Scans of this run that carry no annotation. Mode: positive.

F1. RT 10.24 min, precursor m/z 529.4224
110.0617 [5.4]
149.0772 [5.8]
155.0974 [6.4]
200.0209 [6.0]
200.9913 [5.7]
205.0149 [5.6]
258.2223 [5.6]
497.3199 [10.6]
497.3974 [100.0]
498.3014 [6.3]
498.3848 [31.4]
498.4822 [11.0]
499.4246 [7.3]
529.4155 [64.6]

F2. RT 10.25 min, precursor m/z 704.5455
190.1239 [26.3]
245.1203 [22.3]
276.1599 [19.6]
286.1444 [97.5]
287.1441 [15.5]
304.1573 [47.8]
322.1640 [65.9]
332.1547 [20.3]
350.1580 [100.0]
351.1694 [15.7]
434.2876 [69.4]
462.2867 [38.2]
463.2772 [16.5]
704.5541 [39.2]

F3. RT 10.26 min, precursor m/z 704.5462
190.1200 [35.0]
245.1196 [34.7]
263.1218 [14.9]
281.1440 [17.6]
286.1404 [85.4]
304.1567 [87.6]
322.1698 [100.0]
350.1636 [69.0]
351.1546 [15.4]
434.3001 [36.4]
462.2446 [21.9]
462.2839 [46.4]
463.2943 [17.7]
574.4144 [16.1]

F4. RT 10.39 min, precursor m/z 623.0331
109.1008 [16.4]
184.9755 [15.2]
267.9425 [16.1]
287.9685 [16.9]
331.9481 [26.6]
354.9517 [15.6]
393.9711 [20.3]
455.9890 [28.9]
475.9785 [23.4]
477.9970 [21.4]
540.0016 [79.2]
558.0284 [18.9]
619.4752 [19.5]
623.0388 [100.0]

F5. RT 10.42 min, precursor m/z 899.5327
189.1079 [8.8]
291.2391 [7.9]
373.2487 [7.3]
385.3500 [7.6]
391.2851 [7.9]
423.0129 [8.9]
469.3360 [7.9]
529.2380 [11.5]
561.5210 [10.6]
755.8706 [8.0]
789.5523 [7.4]
839.5186 [12.5]
840.5079 [8.1]
899.5297 [100.0]

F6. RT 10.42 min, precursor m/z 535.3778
131.0043 [15.0]
183.0467 [14.4]
187.0119 [14.4]
217.0517 [13.4]
219.0208 [15.8]
269.0223 [19.8]
281.2977 [20.5]
282.2819 [100.0]
283.2633 [14.1]
285.1168 [13.2]
299.2987 [27.5]
318.8107 [13.0]
470.3375 [14.4]
471.3430 [13.2]

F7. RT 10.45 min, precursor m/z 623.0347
187.0379 [15.0]
229.9222 [14.6]
287.9518 [21.5]
333.9502 [17.1]
349.9694 [20.3]
393.9751 [45.5]
413.9848 [28.5]
455.9886 [32.3]
457.9850 [18.6]
475.9912 [23.1]
477.9869 [17.2]
539.9985 [100.0]
557.9829 [18.9]
558.0214 [25.7]

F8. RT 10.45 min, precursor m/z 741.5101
255.2065 [9.4]
313.2926 [9.6]
335.2208 [8.1]
341.0095 [7.1]
415.1644 [8.3]
423.3178 [6.5]
423.3644 [7.4]
541.4326 [6.7]
615.4043 [12.2]
739.3367 [8.1]
739.4396 [7.4]
739.5293 [13.7]
739.5934 [9.5]
741.5057 [100.0]

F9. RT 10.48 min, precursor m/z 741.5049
109.1025 [100.0]
154.0824 [84.6]
156.0686 [71.8]
236.1584 [100.0]
290.0605 [73.5]
312.1592 [73.5]
379.3747 [61.5]
433.2289 [70.1]
583.5247 [70.1]
603.5532 [64.1]
665.3082 [67.5]
669.5628 [61.5]
685.3825 [100.0]
686.5364 [82.9]

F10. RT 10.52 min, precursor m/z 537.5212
115.9512 [8.6]
195.0791 [8.2]
281.2883 [6.7]
282.2727 [100.0]
283.2525 [9.9]
283.2867 [23.5]
284.2919 [13.3]
300.3035 [7.3]
309.7967 [7.5]
318.7673 [7.1]
426.7613 [7.1]
468.9306 [7.1]
493.2068 [7.7]
535.4938 [7.5]

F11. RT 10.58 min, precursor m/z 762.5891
184.0805 [70.5]
231.0288 [73.5]
315.1551 [89.4]
433.3077 [84.1]
494.3890 [61.4]
503.4352 [68.2]
606.4915 [66.7]
607.4349 [72.7]
607.5394 [65.9]
650.4734 [100.0]
719.2066 [63.6]
758.5275 [62.1]
760.5281 [71.9]
760.6288 [68.2]

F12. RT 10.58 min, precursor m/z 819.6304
184.0916 [48.4]
210.0984 [36.9]
221.1465 [49.5]
337.1354 [44.2]
407.2878 [47.4]
596.3250 [38.4]
613.4846 [45.8]
706.4975 [38.4]
708.4874 [72.1]
709.4523 [47.4]
763.4225 [46.4]
817.5338 [79.0]
817.6084 [100.0]
817.6880 [67.9]

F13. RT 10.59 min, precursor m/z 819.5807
175.1871 [30.3]
267.0849 [25.9]
321.2482 [25.1]
355.0161 [33.0]
445.3575 [24.7]
601.5390 [27.0]
651.3976 [24.7]
707.4769 [62.9]
708.4650 [55.8]
708.5678 [28.1]
715.5545 [25.1]
747.5771 [25.1]
763.5477 [32.6]
817.5819 [100.0]

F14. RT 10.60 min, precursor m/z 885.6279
265.2515 [49.3]
288.1654 [40.5]
601.5287 [35.8]
643.4769 [36.5]
672.5359 [40.5]
719.6576 [41.9]
773.5627 [41.9]
774.5032 [44.6]
820.4894 [39.9]
839.3221 [41.2]
882.5157 [50.7]
882.5779 [43.2]
883.4008 [37.2]
883.5276 [100.0]

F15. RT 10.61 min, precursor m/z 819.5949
119.9568 [11.3]
133.9724 [11.7]
150.0897 [8.0]
170.9865 [9.8]
205.0755 [7.1]
297.0477 [7.6]
394.1604 [8.0]
581.4358 [7.4]
686.6279 [7.4]
707.4546 [17.0]
752.4752 [7.9]
816.6165 [8.2]
817.5764 [18.9]
819.5894 [100.0]

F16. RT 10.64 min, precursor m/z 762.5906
336.1981 [68.4]
336.2339 [51.8]
448.3597 [85.4]
494.3051 [100.0]
494.3427 [90.9]
494.3830 [53.4]
498.4121 [50.2]
539.3709 [50.6]
548.3506 [51.4]
606.4770 [79.9]
650.4691 [54.2]
650.5040 [77.1]
651.4311 [84.6]
694.6111 [54.9]

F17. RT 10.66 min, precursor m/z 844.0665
158.9838 [45.9]
182.1838 [45.9]
184.0733 [42.4]
217.1732 [62.8]
294.1250 [48.2]
374.1870 [55.2]
387.2242 [47.1]
646.5900 [68.6]
664.0515 [57.0]
664.5218 [42.4]
682.6161 [69.2]
684.5989 [41.3]
706.6306 [42.4]
841.5887 [100.0]

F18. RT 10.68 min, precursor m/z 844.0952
133.9681 [9.1]
186.9955 [12.3]
231.2090 [11.3]
251.0113 [14.0]
299.1667 [9.6]
313.0884 [10.5]
319.2203 [10.6]
385.1593 [8.9]
615.4772 [10.5]
682.6438 [26.2]
716.5668 [12.4]
828.5720 [9.2]
841.6176 [12.1]
844.0978 [100.0]

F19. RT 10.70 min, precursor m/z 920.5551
446.1184 [9.5]
531.2552 [9.3]
538.7042 [10.5]
559.2278 [16.2]
560.2323 [12.7]
591.2542 [100.0]
592.2653 [48.4]
608.2603 [9.2]
659.2839 [10.3]
677.2856 [52.4]
857.6352 [11.4]
918.6432 [23.8]
918.6871 [10.5]
920.5445 [23.3]

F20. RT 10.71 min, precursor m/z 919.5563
311.0849 [11.8]
349.1369 [13.8]
476.2536 [24.6]
477.2585 [11.1]
531.2292 [11.4]
591.2570 [100.0]
592.2698 [46.9]
593.2811 [13.2]
639.2725 [14.1]
659.2927 [25.7]
677.2908 [51.1]
678.3160 [10.9]
917.6202 [17.5]
919.5494 [46.8]

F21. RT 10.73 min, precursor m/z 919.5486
531.2378 [18.5]
591.1550 [23.8]
591.2593 [100.0]
592.2648 [66.0]
593.2665 [15.4]
659.2900 [40.9]
660.2908 [30.5]
677.2495 [24.0]
677.2831 [33.4]
678.2800 [23.3]
678.3297 [16.0]
902.5639 [16.7]
917.6103 [30.5]
919.5368 [39.6]

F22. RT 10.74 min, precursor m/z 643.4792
163.1372 [5.8]
205.1718 [11.8]
233.0655 [100.0]
234.0786 [10.9]
235.0821 [6.6]
371.1221 [5.5]
376.7638 [7.2]
511.1345 [6.1]
531.0113 [6.8]
613.4347 [5.9]
640.3563 [4.6]
640.3988 [8.6]
640.5604 [5.5]
640.8775 [7.6]

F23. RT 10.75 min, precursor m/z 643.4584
205.1433 [8.0]
233.0793 [100.0]
234.0568 [9.5]
234.0871 [9.3]
283.2670 [8.6]
284.2472 [11.5]
355.0833 [12.7]
485.3557 [12.1]
515.3656 [8.7]
574.5089 [12.0]
640.8829 [10.7]
641.4523 [9.4]
641.5452 [7.3]
643.4650 [69.4]

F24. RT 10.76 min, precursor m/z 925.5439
149.1290 [69.3]
450.1575 [72.4]
540.2281 [63.8]
542.1582 [80.3]
542.2067 [73.2]
551.2316 [66.9]
570.3710 [96.1]
597.2358 [66.9]
629.2908 [96.1]
645.2194 [100.0]
725.4763 [60.6]
921.5717 [59.8]
922.6420 [87.4]
922.7241 [78.7]

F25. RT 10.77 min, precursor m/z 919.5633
313.1086 [16.1]
531.2362 [18.9]
531.2766 [17.1]
591.2759 [100.0]
592.2582 [51.2]
677.2883 [54.1]
678.3029 [40.9]
815.5481 [15.2]
875.5789 [15.5]
901.5142 [16.9]
901.6556 [14.7]
903.5400 [16.9]
917.6093 [34.8]
919.5657 [67.0]

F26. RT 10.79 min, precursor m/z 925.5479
97.0202 [14.4]
133.1057 [17.7]
337.1606 [24.0]
542.3385 [17.4]
577.5190 [15.7]
597.2688 [25.3]
598.2380 [16.2]
601.2758 [15.4]
627.2684 [28.1]
628.2704 [34.4]
844.0535 [19.2]
907.5541 [26.4]
908.5505 [24.8]
925.5546 [100.0]

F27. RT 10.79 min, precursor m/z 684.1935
149.0449 [34.9]
167.0547 [31.3]
207.0312 [44.0]
225.0446 [69.4]
239.0995 [56.2]
285.0177 [39.7]
299.0605 [31.9]
341.0189 [79.1]
342.0195 [30.5]
343.0146 [31.2]
355.0726 [86.0]
359.0303 [100.0]
361.0284 [35.8]
429.0969 [69.3]

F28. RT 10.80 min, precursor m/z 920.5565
141.9690 [34.0]
258.2624 [31.7]
265.1066 [44.8]
579.2783 [49.2]
591.2540 [77.2]
639.2345 [35.6]
639.2811 [100.0]
678.3137 [57.8]
681.6153 [30.5]
858.6311 [38.4]
886.5327 [36.5]
902.5734 [30.5]
917.5884 [28.9]
918.5964 [58.1]

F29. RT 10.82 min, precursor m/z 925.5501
220.0651 [14.4]
225.1296 [12.0]
270.9603 [11.8]
337.1604 [12.6]
362.1568 [19.2]
542.2158 [33.6]
543.2371 [16.5]
597.2516 [28.4]
598.2528 [11.4]
627.2675 [18.3]
628.2769 [23.7]
816.5720 [16.7]
844.6120 [11.7]
925.5493 [100.0]

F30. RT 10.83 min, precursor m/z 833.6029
197.1423 [7.8]
267.0834 [25.5]
285.0947 [31.9]
303.1050 [6.9]
308.1067 [8.4]
341.1271 [12.4]
359.0431 [6.8]
391.2738 [7.8]
450.2443 [8.0]
616.3862 [8.6]
829.6560 [9.8]
830.1011 [7.3]
831.6048 [23.7]
833.6101 [100.0]

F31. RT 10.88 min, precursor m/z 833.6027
149.0424 [14.4]
239.0927 [19.4]
244.0235 [13.7]
249.0807 [19.7]
265.0746 [16.4]
285.1013 [24.0]
351.2120 [13.3]
361.0318 [13.3]
720.4336 [15.2]
831.0981 [12.5]
831.5230 [14.2]
831.6126 [48.9]
831.7383 [14.2]
833.5940 [100.0]

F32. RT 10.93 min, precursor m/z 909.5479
149.0396 [12.4]
245.2127 [12.5]
327.9499 [10.3]
361.0187 [12.5]
416.0074 [10.7]
418.9974 [11.6]
430.0896 [13.9]
440.0151 [10.6]
540.2512 [12.8]
593.2711 [9.7]
797.0269 [10.2]
905.5679 [11.9]
907.5418 [15.7]
909.5540 [100.0]

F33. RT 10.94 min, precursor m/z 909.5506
225.0466 [9.0]
239.1056 [5.3]
303.0218 [5.4]
338.0530 [5.8]
417.0161 [5.2]
523.5200 [9.3]
539.2465 [8.2]
577.2676 [6.4]
618.2709 [5.7]
630.2350 [5.3]
663.2977 [6.0]
760.9649 [6.2]
906.6910 [7.0]
909.5615 [100.0]

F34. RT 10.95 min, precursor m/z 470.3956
107.0547 [61.2]
129.9862 [39.9]
199.0005 [46.8]
204.0931 [100.0]
205.1084 [41.6]
206.1361 [46.8]
266.0721 [25.4]
368.9380 [53.7]
445.9599 [35.8]
467.2801 [39.9]

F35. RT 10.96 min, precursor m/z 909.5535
154.1421 [4.3]
239.2287 [5.1]
299.0822 [3.9]
429.0928 [6.9]
430.0892 [4.8]
459.3364 [6.2]
515.2231 [4.9]
539.2554 [6.6]
593.2750 [5.0]
597.3760 [4.0]
663.2940 [6.0]
846.6713 [4.4]
905.6937 [4.4]
909.5596 [100.0]

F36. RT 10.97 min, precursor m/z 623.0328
292.9304 [13.9]
329.9523 [14.8]
331.9465 [13.1]
347.2207 [15.9]
353.9582 [15.3]
371.9655 [13.0]
413.9767 [14.4]
415.9818 [18.8]
475.9913 [25.6]
478.0007 [47.5]
540.0065 [100.0]
541.0048 [20.0]
558.0094 [51.9]
623.0333 [89.1]

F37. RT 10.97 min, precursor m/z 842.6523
169.0512 [51.1]
177.1650 [47.1]
255.0863 [38.5]
309.0424 [48.9]
503.2515 [47.1]
521.2578 [42.5]
564.2466 [50.6]
565.2478 [100.0]
619.4002 [47.7]
641.4902 [51.7]
775.5707 [62.6]
799.5418 [50.0]
822.5745 [56.9]
840.6311 [77.6]

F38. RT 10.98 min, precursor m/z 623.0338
270.9156 [14.2]
289.9459 [13.2]
351.9674 [11.1]
393.9627 [15.0]
415.9695 [11.7]
455.9805 [17.3]
457.9953 [15.2]
475.9919 [19.1]
477.9366 [11.4]
477.9920 [31.3]
540.0048 [100.0]
541.0151 [18.0]
558.0128 [35.5]
623.0364 [81.5]

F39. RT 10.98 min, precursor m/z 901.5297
531.2338 [25.1]
560.2599 [17.5]
575.2648 [35.4]
576.2536 [19.4]
591.2550 [100.0]
592.2745 [38.0]
661.2945 [40.0]
662.2978 [26.6]
823.5099 [33.3]
852.5045 [18.6]
883.5339 [96.8]
884.5297 [34.6]
885.5386 [37.4]
886.5430 [23.7]

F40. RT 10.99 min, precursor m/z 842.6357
235.1032 [10.5]
293.1951 [9.4]
351.2050 [10.5]
503.2322 [11.2]
564.2419 [8.8]
565.2386 [19.7]
728.4865 [11.2]
730.5167 [9.5]
807.6570 [8.9]
834.3649 [10.8]
839.0048 [8.8]
840.5319 [14.1]
840.6311 [36.7]
842.6477 [100.0]

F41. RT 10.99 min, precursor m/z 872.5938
121.1055 [90.2]
177.0183 [80.4]
199.0931 [92.4]
293.9932 [67.4]
306.2022 [77.2]
337.2447 [66.3]
417.3080 [100.0]
593.2609 [66.3]
602.5002 [66.3]
610.4573 [89.1]
613.4470 [73.9]
680.8734 [81.6]
791.0419 [92.4]
841.6407 [90.2]

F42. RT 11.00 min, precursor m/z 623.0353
331.9060 [19.7]
351.9878 [18.1]
393.9971 [23.9]
395.9726 [24.2]
414.0146 [18.0]
415.9736 [19.1]
455.9736 [19.3]
476.0064 [29.1]
477.9804 [37.0]
478.0438 [22.0]
539.9982 [76.1]
557.9704 [17.6]
558.0101 [17.1]
623.0319 [100.0]

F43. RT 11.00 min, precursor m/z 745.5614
194.9846 [32.7]
195.0189 [24.5]
265.1749 [22.9]
343.0658 [22.9]
356.1465 [29.4]
475.2938 [25.4]
521.2953 [47.4]
633.4172 [100.0]
633.4585 [62.1]
634.4435 [52.6]
662.6122 [22.6]
683.3958 [23.3]
705.5416 [29.4]
743.5311 [47.7]

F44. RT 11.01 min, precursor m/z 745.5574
107.1041 [3.3]
117.9484 [4.0]
409.1416 [4.3]
521.2963 [7.9]
521.3345 [6.4]
522.3336 [5.2]
633.3204 [5.3]
633.4446 [24.5]
633.5098 [6.8]
634.4456 [7.6]
635.4505 [4.5]
739.9039 [3.3]
743.5732 [5.4]
745.5583 [100.0]

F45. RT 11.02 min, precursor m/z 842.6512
320.0303 [6.1]
361.2383 [5.4]
550.1660 [6.2]
566.2588 [7.7]
625.2527 [5.5]
673.5642 [5.0]
679.4473 [5.9]
729.5090 [6.4]
730.5228 [18.8]
731.5417 [11.6]
840.6318 [12.9]
840.7005 [6.0]
840.8004 [5.8]
842.6537 [100.0]

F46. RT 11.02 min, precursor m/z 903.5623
336.0693 [18.1]
448.3441 [18.1]
534.2903 [18.4]
559.2382 [24.7]
591.2736 [40.9]
591.3181 [25.1]
592.1956 [23.0]
592.2524 [31.6]
705.8744 [19.6]
883.5517 [40.9]
884.5920 [18.4]
901.5547 [100.0]
901.6116 [74.5]
903.5494 [65.0]

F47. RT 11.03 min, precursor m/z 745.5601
251.2037 [3.4]
409.1823 [4.0]
426.3969 [3.6]
521.3141 [26.5]
523.3307 [4.9]
547.7757 [3.3]
633.4369 [46.9]
634.4312 [9.2]
634.4651 [12.4]
635.4319 [10.1]
636.2461 [3.4]
742.5848 [4.0]
743.5849 [5.4]
745.5544 [100.0]

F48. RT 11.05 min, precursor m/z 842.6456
186.9499 [4.8]
195.1322 [4.9]
283.2966 [4.4]
324.1782 [4.4]
501.4734 [3.7]
554.3110 [4.3]
562.3198 [3.9]
565.2189 [4.5]
618.4100 [6.9]
731.5202 [5.3]
818.8850 [4.5]
840.5389 [3.7]
840.6157 [18.5]
842.6386 [100.0]

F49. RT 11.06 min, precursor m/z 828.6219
194.1212 [22.7]
265.0648 [11.3]
281.2581 [14.4]
349.1494 [12.3]
349.2309 [14.2]
391.2777 [100.0]
392.3101 [18.7]
393.2944 [10.8]
470.0278 [11.1]
521.3022 [12.6]
535.3929 [16.3]
717.4975 [21.0]
794.1019 [11.0]
828.6288 [83.4]

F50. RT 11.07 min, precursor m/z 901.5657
520.2329 [55.7]
591.2596 [42.7]
592.2754 [59.9]
607.2170 [47.4]
823.4736 [44.3]
824.4915 [39.0]
825.5550 [51.0]
829.0338 [42.7]
843.4375 [42.2]
883.5219 [100.0]
883.5862 [53.1]
884.5378 [45.3]
885.5401 [40.1]
898.9464 [51.5]

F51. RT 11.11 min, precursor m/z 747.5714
523.3202 [5.3]
524.3392 [2.7]
633.4228 [3.5]
634.4217 [2.2]
635.3773 [6.1]
635.4503 [15.0]
635.5325 [6.8]
636.4460 [9.5]
637.5166 [3.4]
732.7706 [2.9]
744.1846 [2.7]
745.5078 [7.1]
745.5642 [16.0]
747.5799 [100.0]

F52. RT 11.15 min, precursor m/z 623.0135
287.9428 [20.0]
353.9446 [21.9]
373.9554 [20.9]
393.9302 [21.7]
395.9603 [37.7]
415.9452 [18.2]
415.9863 [28.0]
456.0062 [22.9]
477.9053 [28.7]
477.9727 [53.4]
539.9317 [29.4]
539.9866 [100.0]
557.9641 [18.7]
558.0226 [31.6]

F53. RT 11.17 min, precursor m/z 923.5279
551.0178 [25.9]
551.1991 [27.1]
552.2797 [22.4]
578.5094 [20.0]
585.1534 [19.2]
601.2650 [25.1]
627.2150 [24.6]
645.1912 [100.0]
645.2551 [84.5]
646.1962 [79.1]
646.2823 [33.2]
647.2228 [25.6]
683.2462 [24.1]
923.5297 [62.1]

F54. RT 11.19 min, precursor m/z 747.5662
121.1041 [3.5]
134.9967 [3.7]
409.1957 [6.3]
521.3011 [6.6]
522.3255 [6.0]
632.4374 [4.3]
633.4368 [11.1]
634.4384 [7.6]
635.4478 [23.5]
636.4635 [9.0]
663.5533 [4.4]
745.4634 [4.3]
745.5559 [39.5]
747.5749 [100.0]

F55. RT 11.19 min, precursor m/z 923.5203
399.1490 [10.1]
551.2200 [9.5]
551.2596 [14.4]
552.2338 [14.0]
569.1695 [12.2]
573.5201 [11.0]
595.2111 [13.0]
595.2581 [9.9]
627.1876 [19.5]
627.2373 [11.1]
645.2241 [100.0]
646.2498 [31.2]
647.2519 [12.5]
923.5076 [38.6]

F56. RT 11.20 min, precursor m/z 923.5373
504.2601 [11.1]
551.2157 [13.2]
552.2191 [9.1]
569.2266 [25.6]
570.2061 [11.7]
577.4725 [8.8]
595.1861 [12.5]
596.1802 [9.2]
627.2164 [19.4]
645.2334 [100.0]
646.2275 [21.0]
647.2447 [16.9]
682.2526 [9.6]
923.5416 [24.1]

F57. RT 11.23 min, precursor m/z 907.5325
226.0413 [3.7]
426.2259 [3.7]
461.3333 [6.0]
515.2776 [4.4]
530.2173 [5.9]
672.4564 [7.5]
679.4611 [4.4]
770.3102 [5.2]
791.6562 [5.8]
873.1205 [5.1]
886.5414 [6.7]
903.6152 [4.7]
904.5541 [11.9]
907.5232 [100.0]

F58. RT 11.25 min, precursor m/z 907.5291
186.1313 [4.2]
308.0157 [4.5]
365.1115 [3.5]
481.4209 [3.5]
542.2329 [4.3]
576.3032 [5.0]
608.2921 [3.8]
626.2408 [3.5]
652.1821 [4.1]
804.1173 [5.1]
824.8052 [4.6]
903.6447 [5.8]
905.1970 [3.5]
907.5281 [100.0]

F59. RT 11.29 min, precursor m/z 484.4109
145.0038 [6.6]
193.0506 [6.5]
218.1149 [8.3]
218.1760 [11.4]
219.1313 [16.4]
242.2877 [8.9]
373.7996 [8.5]
385.2329 [5.3]
404.7966 [9.7]
414.1783 [7.0]
484.4110 [100.0]

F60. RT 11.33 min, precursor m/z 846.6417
287.0802 [6.6]
299.0972 [5.6]
355.0662 [5.1]
397.3077 [6.2]
547.4423 [5.1]
595.5082 [7.9]
690.6078 [5.6]
734.5131 [10.8]
735.5190 [13.4]
799.4747 [5.0]
843.4414 [7.5]
843.5736 [12.4]
844.6385 [9.2]
846.6412 [100.0]

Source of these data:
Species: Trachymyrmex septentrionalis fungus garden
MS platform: maXis
Preparation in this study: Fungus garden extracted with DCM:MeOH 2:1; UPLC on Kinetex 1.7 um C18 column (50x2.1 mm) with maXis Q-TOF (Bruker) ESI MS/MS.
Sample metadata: extract: DCM:MeOH 2:1; method: C18 UHPLC, maXis Q-TOF ESI; material: fungus garden
Study: 20180213 NSF FGA metadata MassIVE
